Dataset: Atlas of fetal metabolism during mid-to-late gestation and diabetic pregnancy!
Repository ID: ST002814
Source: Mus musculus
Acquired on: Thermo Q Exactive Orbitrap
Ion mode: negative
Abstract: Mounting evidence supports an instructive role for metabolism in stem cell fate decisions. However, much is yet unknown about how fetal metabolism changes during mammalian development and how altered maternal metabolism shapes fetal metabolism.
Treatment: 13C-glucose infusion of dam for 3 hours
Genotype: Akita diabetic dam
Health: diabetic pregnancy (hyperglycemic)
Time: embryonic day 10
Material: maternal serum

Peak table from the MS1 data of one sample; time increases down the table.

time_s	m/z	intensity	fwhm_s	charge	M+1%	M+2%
9	185.024	2.8e4	27	-	-	-
19	182.945	2.3e4	27	-	-	-
23	184.895	2.7e4	27	-	-	-
26	182.982	1.7e4	21	-	-	-
36	183.027	1.1e5	21	-	-	-
47	166.077	3.2e4	44	-	-	-
50	182.954	8.0e4	48	-	-	-
53	167.052	2.4e4	34	-	-	-
53	166.064	1.4e4	38	-	-	-
57	183.029	9.4e4	44	-	-	-
60	165.997	2.1e4	68	-	-	-
60	184.936	1.2e4	20	-	-	-
67	183.026	6.8e4	30	-	-	-
67	184.894	2.5e4	27	-	-	-
67	94.991	1.2e4	27	-	-	-
71	182.894	6.1e4	30	-	-	-
74	166.030	3.2e4	40	-	-	-
74	232.923	2.7e4	30	-	-	-
74	166.110	2.2e4	38	-	-	-
74	411.088	1.2e4	54	-	-	-
83	569.261	2.9e5	12	-	-	-
87	77.478	2.4e5	12	-	-	-
87	311.140	2.1e5	15	-	-	-
90	367.356	5.4e5	17	-	-	-
90	309.278	4.9e5	23	-	-	-
90	485.222	4.3e5	14	-	-	-
90	395.387	3.5e5	20	-	-	-
90	339.325	3.3e5	23	-	-	-
90	331.263	2.9e5	28	-	-	-
90	325.309	2.9e5	25	-	-	-
90	485.348	2.8e5	14	-	-	-
90	335.151	2.4e5	20	-	-	-
90	428.205	2.1e5	25	-	-	-
90	136.821	1.7e5	25	-	-	-
92	255.288	4.4e5	16	-	-	-
92	485.998	3.5e5	17	-	-	-
92	297.278	3.5e5	19	-	-	-
92	306.250	3.0e5	14	-	-	-
92	70.816	2.4e5	22	-	-	-
92	637.302	2.2e5	20	-	-	-
92	265.216	1.9e5	20	-	-	-
95	270.206	5.3e5	14	-	-	-
95	536.501	5.3e5	16	-	-	-
95	249.185	5.1e5	19	-	-	-
95	485.210	4.8e5	23	-	-	-
95	322.237	4.5e5	25	-	-	-
95	280.329	4.1e5	25	-	-	-
95	281.200	4.0e5	14	-	-	-
95	310.310	3.6e5	31	-	-	-
95	228.240	3.4e5	14	-	-	-
95	547.146	2.8e5	16	-	-	-
95	249.148	2.7e5	22	-	-	-
95	265.155	2.4e5	17	-	-	-
95	70.312	1.6e5	17	-	-	-
98	168.988	5.7e5	11	-	-	-
98	412.187	5.6e5	22	-	-	-
98	239.200	5.0e5	16	-	-	-
98	248.079	4.9e5	22	-	-	-
98	279.353	4.7e5	22	-	-	-
98	299.258	4.4e5	22	-	-	-
98	279.245	3.6e5	22	-	-	-
98	281.370	3.2e5	19	-	-	-
98	235.169	2.4e5	25	-	-	-
98	279.113	2.3e5	22	-	-	-
98	483.263	2.1e5	14	-	-	-
98	336.326	1.9e5	25	-	-	-
98	237.185	1.2e5	31	-	-	-
101	280.288	5.8e5	22	-	-	-
101	429.153	5.7e5	17	-	-	-
101	243.195	5.4e5	8	-	-	-
101	255.263	5.3e5	19	-	-	-
101	251.128	4.9e5	14	-	-	-
101	276.232	4.8e5	22	-	-	-
101	283.214	4.8e5	19	-	-	-
101	315.216	4.5e5	14	-	-	-
101	195.137	3.9e5	14	-	-	-
101	287.185	3.6e5	11	-	-	-
101	209.117	3.4e5	11	-	-	-
101	183.137	3.4e5	14	-	-	-
101	244.136	3.2e5	14	-	-	-
101	463.163	3.0e5	16	-	-	-
101	239.128	2.8e5	22	-	-	-
101	295.226	2.8e5	22	-	-	-
101	240.159	2.4e5	14	-	-	-
101	307.274	1.8e5	20	-	-	-
103	326.232	5.8e5	20	-	-	-
103	326.268	5.1e5	28	-	-	-
103	227.219	4.9e5	17	-	-	-
103	500.275	4.7e5	20	-	-	-
103	313.237	4.2e5	14	-	-	-
103	619.286	4.2e5	14	-	-	-
103	149.023	4.1e5	25	-	-	-
103	187.132	3.9e5	19	-	-	-
103	115.038	3.5e5	31	-	-	-
103	204.101	3.5e5	14	-	-	-
103	85.028	3.4e5	25	-	-	-
103	341.279	3.3e5	20	-	-	-
103	429.192	3.1e5	11	-	-	-
103	210.148	2.9e5	17	-	-	-
103	270.170	2.8e5	11	-	-	-
103	165.039	2.8e5	20	-	-	-
103	421.153	2.7e5	11	-	-	-
103	460.159	2.5e5	17	-	-	-
103	215.164	2.4e5	14	-	-	-
103	399.143	2.2e5	14	-	-	-
106	498.287	4.9e5	17	-	-	-
106	198.185	4.8e5	14	-	-	-
106	306.206	3.8e5	9	-	-	-
106	323.232	3.8e5	14	-	-	-
106	433.233	3.6e5	19	-	-	-
106	602.307	3.2e5	17	-	-	-
106	437.265	2.8e5	25	-	-	-
106	197.117	2.2e5	11	-	-	-
106	578.306	2.1e5	20	-	-	-
106	156.114	2.0e5	11	-	-	-
109	155.070	5.8e5	20	-	-	-
109	119.048	4.5e5	19	-	-	-
109	185.117	4.1e5	22	-	-	-
109	476.276	3.9e5	20	-	-	-
109	311.221	3.6e5	14	-	-	-
109	349.237	2.9e5	17	-	-	-
109	151.038	2.9e5	22	-	-	-
109	279.123	2.2e5	14	-	-	-
109	149.106	1.8e5	11	-	-	-
109	184.133	1.7e5	14	-	-	-
109	241.107	1.7e5	23	-	-	-
112	363.216	5.2e5	17	-	-	-
112	465.142	5.1e5	17	-	-	-
112	554.306	3.6e5	19	-	-	-
112	159.137	3.3e5	11	-	-	-
112	198.112	3.1e5	14	-	-	-
112	242.175	2.9e5	11	-	-	-
112	435.249	2.4e5	14	-	-	-
112	150.947	2.3e5	14	-	-	-
112	375.180	2.2e5	17	-	-	-
112	239.139	1.7e5	214	-	-	-
112	241.143	1.5e5	20	-	-	-
112	237.112	1.4e5	11	-	-	-
112	217.016	1.4e5	14	-	-	-
115	343.189	4.6e5	11	-	-	-
115	359.185	3.8e5	17	-	-	-
115	187.033	3.4e5	14	-	-	-
115	156.101	2.5e5	17	-	-	-
115	389.195	2.3e5	14	-	-	-
115	445.112	2.1e5	11	-	-	-
115	225.112	1.8e5	25	-	-	-
115	229.143	1.8e5	17	-	-	-
115	182.988	1.5e5	44	-	-	-
115	243.122	9.9e4	20	-	-	-
117	130.094	5.7e5	8	-	-	-
117	141.090	5.3e5	17	-	-	-
117	213.159	4.9e5	8	-	-	-
117	283.190	4.8e5	11	-	-	-
117	145.122	4.4e5	11	-	-	-
117	164.976	3.9e5	11	-	-	-
117	107.048	3.4e5	14	-	-	-
117	184.096	2.7e5	8	-	-	-
117	173.117	2.7e5	23	-	-	-
117	201.111	2.5e5	14	-	-	-
117	347.221	2.2e5	11	-	-	-
117	227.127	2.1e5	25	-	-	-
117	313.118	2.1e5	11	-	-	-
117	331.190	1.9e5	14	-	-	-
117	281.102	1.6e5	14	-	-	-
117	79.955	1.6e5	32	-	-	-
117	193.049	1.1e5	29	-	-	-
120	113.059	4.8e5	22	-	-	-
120	378.240	4.7e5	11	-	-	-
120	267.159	4.5e5	8	-	-	-
120	226.143	4.1e5	14	-	-	-
120	242.138	4.0e5	17	-	-	-
120	365.231	3.8e5	8	-	-	-
120	187.096	3.8e5	11	-	-	-
120	145.085	3.8e5	8	-	-	-
120	281.174	3.6e5	17	-	-	-
120	377.195	3.6e5	8	-	-	-
120	185.080	3.5e5	20	-	-	-
120	216.123	3.2e5	8	-	-	-
120	183.101	2.7e5	25	-	-	-
120	267.086	2.7e5	8	-	-	-
120	169.085	2.3e5	22	-	-	-
120	309.169	2.1e5	22	-	-	-
120	215.091	1.9e5	8	-	-	-
120	163.015	1.8e5	8	-	-	-
120	213.075	1.8e5	8	-	-	-
120	211.096	1.6e5	20	-	-	-
120	154.086	1.6e5	20	-	-	-
120	213.112	1.6e5	26	-	-	-
120	227.091	1.6e5	11	-	-	-
120	171.065	1.1e5	12	-	-	-
123	158.080	4.2e5	33	-	-	-
123	390.107	2.0e5	9	-	-	-
123	215.000	1.4e5	14	-	-	-
123	239.996	9.8e4	12	-	-	-
126	144.044	9.2e4	18	-	-	-
126	116.927	5.5e4	21	-	-	-
129	172.966	3.7e5	21	-	-	-
129	172.930	2.4e5	12	-	-	-
129	171.010	1.8e5	21	-	-	-
129	203.000	1.7e5	12	-	-	-
